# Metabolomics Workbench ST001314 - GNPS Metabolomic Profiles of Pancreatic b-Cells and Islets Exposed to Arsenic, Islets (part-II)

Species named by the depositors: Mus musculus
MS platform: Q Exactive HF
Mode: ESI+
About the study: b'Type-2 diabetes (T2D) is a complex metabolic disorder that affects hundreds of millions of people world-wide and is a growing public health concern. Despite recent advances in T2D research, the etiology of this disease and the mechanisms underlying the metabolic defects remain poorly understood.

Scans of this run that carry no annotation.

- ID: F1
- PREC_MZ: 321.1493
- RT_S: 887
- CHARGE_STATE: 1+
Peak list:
pic 84.959 / 5.9
pic 173.078 / 6.8
pic 218.840 / 4.7
pic 247.120 / 12.3
pic 261.141 / 4.5
pic 265.132 / 5.8
pic 275.116 / 6.5
pic 289.208 / 3.6
pic 293.131 / 3.2
pic 321.150 / 100.0
//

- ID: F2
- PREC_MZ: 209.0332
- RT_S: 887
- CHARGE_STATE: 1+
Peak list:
pic 84.960 / 100.0
pic 98.987 / 3.6
pic 100.958 / 4.9
pic 102.970 / 13.4
pic 120.981 / 3.8
pic 144.985 / 6.9
pic 162.959 / 4.3
pic 162.995 / 23.4
pic 177.007 / 5.7
pic 181.003 / 3.5
//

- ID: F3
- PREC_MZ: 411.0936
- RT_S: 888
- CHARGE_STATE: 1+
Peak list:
pic 211.075 / 0.9
pic 343.131 / 28.8
pic 343.228 / 1.0
pic 344.132 / 1.6
pic 379.249 / 8.6
pic 411.094 / 100.0
//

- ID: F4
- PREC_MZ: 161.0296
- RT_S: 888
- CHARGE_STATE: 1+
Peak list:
pic 96.938 / 10.0
pic 97.004 / 5.5
pic 113.019 / 13.7
pic 115.015 / 100.0
pic 127.035 / 41.8
pic 129.030 / 94.6
pic 133.025 / 11.3
pic 146.974 / 8.1
pic 147.015 / 7.8
pic 147.041 / 7.5
//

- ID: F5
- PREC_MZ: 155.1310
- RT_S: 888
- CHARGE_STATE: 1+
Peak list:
pic 60.081 / 41.0
pic 95.008 / 6.2
pic 99.003 / 9.8
pic 106.943 / 37.4
pic 108.959 / 38.1
pic 113.019 / 100.0
pic 122.975 / 9.2
pic 123.003 / 10.0
pic 127.034 / 13.1
pic 141.013 / 56.4
//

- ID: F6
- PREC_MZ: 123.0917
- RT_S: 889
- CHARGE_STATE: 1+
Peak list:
pic 59.930 / 4.8
pic 60.938 / 6.2
pic 77.941 / 4.3
pic 93.935 / 6.8
pic 94.943 / 4.8
pic 106.943 / 36.6
pic 108.959 / 21.0
pic 109.966 / 3.1
pic 120.959 / 4.2
pic 123.093 / 100.0
//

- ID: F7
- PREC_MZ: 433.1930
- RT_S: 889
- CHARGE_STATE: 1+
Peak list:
pic 337.114 / 9.9
pic 355.123 / 13.8
pic 373.135 / 65.4
pic 374.135 / 5.8
pic 387.148 / 11.0
pic 391.145 / 100.0
pic 392.149 / 8.1
pic 405.163 / 16.4
pic 409.158 / 6.3
//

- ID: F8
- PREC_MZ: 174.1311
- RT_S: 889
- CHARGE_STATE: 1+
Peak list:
pic 84.944 / 3.8
pic 98.959 / 35.4
pic 118.067 / 6.3
pic 131.982 / 3.8
pic 132.081 / 11.4
pic 142.950 / 6.0
pic 160.014 / 34.9
pic 160.961 / 9.9
pic 161.010 / 17.0
pic 174.129 / 100.0
//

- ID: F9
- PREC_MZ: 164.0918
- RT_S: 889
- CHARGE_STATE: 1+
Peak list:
pic 68.982 / 19.2
pic 87.971 / 15.7
pic 88.968 / 25.1
pic 99.935 / 74.1
pic 101.008 / 44.7
pic 104.963 / 50.4
pic 117.946 / 57.3
pic 119.019 / 100.0
pic 131.961 / 22.8
pic 132.958 / 17.1
//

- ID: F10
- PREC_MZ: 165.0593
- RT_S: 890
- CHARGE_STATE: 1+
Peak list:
pic 70.980 / 14.2
pic 84.960 / 100.0
pic 91.940 / 13.8
pic 102.970 / 13.0
pic 104.948 / 55.3
pic 106.964 / 55.4
pic 120.020 / 72.5
pic 121.016 / 34.4
pic 138.030 / 16.3
pic 152.969 / 12.7
//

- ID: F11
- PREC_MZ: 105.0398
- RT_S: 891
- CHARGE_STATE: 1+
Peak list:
pic 60.044 / 15.4
pic 70.065 / 61.1
pic 88.076 / 100.0
pic 97.899 / 6.3
//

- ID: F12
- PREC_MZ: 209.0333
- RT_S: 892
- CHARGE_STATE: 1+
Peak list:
pic 84.960 / 100.0
pic 98.986 / 3.2
pic 100.958 / 5.8
pic 102.970 / 14.6
pic 120.981 / 3.8
pic 144.985 / 6.7
pic 162.959 / 4.5
pic 162.996 / 23.0
pic 177.007 / 6.2
pic 181.003 / 3.4
//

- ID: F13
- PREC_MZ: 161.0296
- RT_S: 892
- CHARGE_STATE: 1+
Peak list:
pic 96.938 / 11.7
pic 113.019 / 12.2
pic 114.948 / 6.7
pic 115.015 / 100.0
pic 127.035 / 39.6
pic 129.030 / 97.1
pic 133.025 / 11.7
pic 146.974 / 7.6
pic 147.015 / 6.9
pic 147.041 / 8.3
//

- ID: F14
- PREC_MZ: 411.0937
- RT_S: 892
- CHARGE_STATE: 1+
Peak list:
pic 170.023 / 0.7
pic 308.301 / 0.7
pic 343.132 / 12.9
pic 379.251 / 1.0
pic 388.231 / 0.8
pic 411.093 / 100.0
//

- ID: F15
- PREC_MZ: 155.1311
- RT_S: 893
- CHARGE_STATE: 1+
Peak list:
pic 60.081 / 42.8
pic 95.008 / 5.7
pic 99.003 / 10.3
pic 106.943 / 40.1
pic 108.959 / 41.5
pic 113.019 / 100.0
pic 122.975 / 10.2
pic 123.003 / 9.4
pic 127.034 / 13.7
pic 141.014 / 58.1
//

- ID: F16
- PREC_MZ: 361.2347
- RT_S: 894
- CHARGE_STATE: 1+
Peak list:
pic 60.081 / 20.6
pic 68.944 / 16.5
pic 84.960 / 73.9
pic 199.072 / 25.6
pic 236.938 / 16.8
pic 287.154 / 16.7
pic 305.167 / 100.0
pic 329.204 / 75.5
pic 347.208 / 46.8
//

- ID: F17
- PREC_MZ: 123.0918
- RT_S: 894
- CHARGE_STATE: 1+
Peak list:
pic 59.930 / 4.6
pic 60.938 / 5.3
pic 77.941 / 3.9
pic 81.070 / 2.7
pic 93.936 / 7.6
pic 94.944 / 5.3
pic 106.944 / 38.3
pic 108.959 / 21.8
pic 120.960 / 3.7
pic 123.094 / 100.0
//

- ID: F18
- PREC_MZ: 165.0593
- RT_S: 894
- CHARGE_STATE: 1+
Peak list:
pic 70.980 / 14.2
pic 84.960 / 100.0
pic 91.940 / 15.7
pic 102.009 / 14.5
pic 102.970 / 13.7
pic 104.948 / 60.4
pic 106.964 / 59.2
pic 120.020 / 75.0
pic 121.016 / 36.0
pic 138.030 / 15.0
//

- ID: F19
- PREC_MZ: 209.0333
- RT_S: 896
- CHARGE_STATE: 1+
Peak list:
pic 84.960 / 100.0
pic 98.987 / 3.6
pic 100.958 / 5.2
pic 102.970 / 14.0
pic 120.981 / 3.2
pic 144.984 / 8.0
pic 162.959 / 4.8
pic 162.995 / 23.7
pic 177.011 / 5.6
pic 181.004 / 3.8
//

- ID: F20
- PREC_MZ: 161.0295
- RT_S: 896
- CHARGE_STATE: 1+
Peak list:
pic 96.937 / 10.9
pic 113.019 / 13.8
pic 115.014 / 100.0
pic 127.034 / 43.1
pic 129.030 / 99.7
pic 132.959 / 5.4
pic 133.025 / 13.4
pic 146.973 / 7.3
pic 147.015 / 6.9
pic 147.041 / 9.8
//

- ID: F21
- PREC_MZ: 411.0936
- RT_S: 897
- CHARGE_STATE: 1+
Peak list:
pic 64.977 / 1.1
pic 216.800 / 2.7
pic 333.173 / 1.0
pic 343.130 / 11.5
pic 343.217 / 1.5
pic 344.130 / 0.8
pic 379.250 / 1.2
pic 411.093 / 100.0
//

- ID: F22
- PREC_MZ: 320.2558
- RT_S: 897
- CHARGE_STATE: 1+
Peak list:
pic 84.959 / 1.6
pic 156.063 / 1.9
pic 173.078 / 1.9
pic 191.017 / 1.5
pic 200.183 / 1.6
pic 247.121 / 4.7
pic 265.132 / 2.0
pic 293.126 / 2.2
pic 320.256 / 100.0
//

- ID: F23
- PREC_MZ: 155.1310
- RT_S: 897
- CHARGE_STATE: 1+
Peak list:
pic 60.081 / 43.3
pic 95.008 / 6.3
pic 99.003 / 10.2
pic 106.943 / 42.3
pic 108.959 / 42.6
pic 113.019 / 100.0
pic 122.975 / 11.3
pic 123.004 / 9.5
pic 127.034 / 13.5
pic 141.014 / 56.2
//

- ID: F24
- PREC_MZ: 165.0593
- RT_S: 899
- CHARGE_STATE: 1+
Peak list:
pic 70.980 / 16.1
pic 84.960 / 100.0
pic 91.940 / 16.4
pic 102.009 / 17.4
pic 104.948 / 65.0
pic 106.964 / 60.2
pic 120.020 / 81.0
pic 121.016 / 39.0
pic 138.031 / 16.4
pic 152.969 / 14.5
//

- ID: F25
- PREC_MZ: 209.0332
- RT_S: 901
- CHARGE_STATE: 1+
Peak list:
pic 84.960 / 100.0
pic 98.987 / 3.3
pic 100.958 / 5.1
pic 102.970 / 13.4
pic 120.981 / 3.2
pic 144.984 / 7.2
pic 162.959 / 4.1
pic 162.995 / 23.5
pic 177.007 / 5.8
pic 181.003 / 3.4
//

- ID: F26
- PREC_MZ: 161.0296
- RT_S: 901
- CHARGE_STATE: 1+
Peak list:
pic 96.938 / 10.5
pic 97.004 / 5.8
pic 113.019 / 13.0
pic 115.014 / 100.0
pic 127.034 / 40.4
pic 129.030 / 93.5
pic 133.025 / 11.1
pic 146.974 / 7.4
pic 147.015 / 6.5
pic 147.041 / 8.0
//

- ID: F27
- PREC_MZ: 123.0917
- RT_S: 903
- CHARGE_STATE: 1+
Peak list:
pic 59.930 / 3.7
pic 60.938 / 6.3
pic 77.940 / 4.8
pic 93.936 / 7.3
pic 94.944 / 5.9
pic 95.951 / 2.8
pic 106.943 / 37.8
pic 108.959 / 21.5
pic 120.959 / 4.3
pic 123.093 / 100.0
//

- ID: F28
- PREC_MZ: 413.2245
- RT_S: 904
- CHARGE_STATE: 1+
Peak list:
pic 56.965 / 44.0
pic 301.140 / 14.5
pic 317.146 / 7.9
pic 335.157 / 15.1
pic 353.167 / 100.0
pic 354.169 / 6.7
pic 367.187 / 15.8
pic 371.177 / 93.3
pic 372.180 / 7.8
pic 385.192 / 15.6
//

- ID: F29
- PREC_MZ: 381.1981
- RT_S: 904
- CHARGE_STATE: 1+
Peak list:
pic 56.965 / 53.3
pic 80.948 / 10.0
pic 287.192 / 9.8
pic 317.153 / 9.7
pic 323.162 / 45.4
pic 335.155 / 16.3
pic 349.184 / 8.2
pic 353.166 / 100.0
pic 367.181 / 14.6
pic 371.177 / 80.8
//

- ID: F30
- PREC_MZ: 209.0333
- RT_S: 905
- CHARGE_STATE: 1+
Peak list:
pic 84.960 / 100.0
pic 98.986 / 3.2
pic 100.958 / 5.6
pic 102.970 / 14.6
pic 120.981 / 3.2
pic 144.984 / 7.5
pic 162.959 / 4.3
pic 162.995 / 23.5
pic 177.010 / 6.4
pic 181.003 / 3.6
//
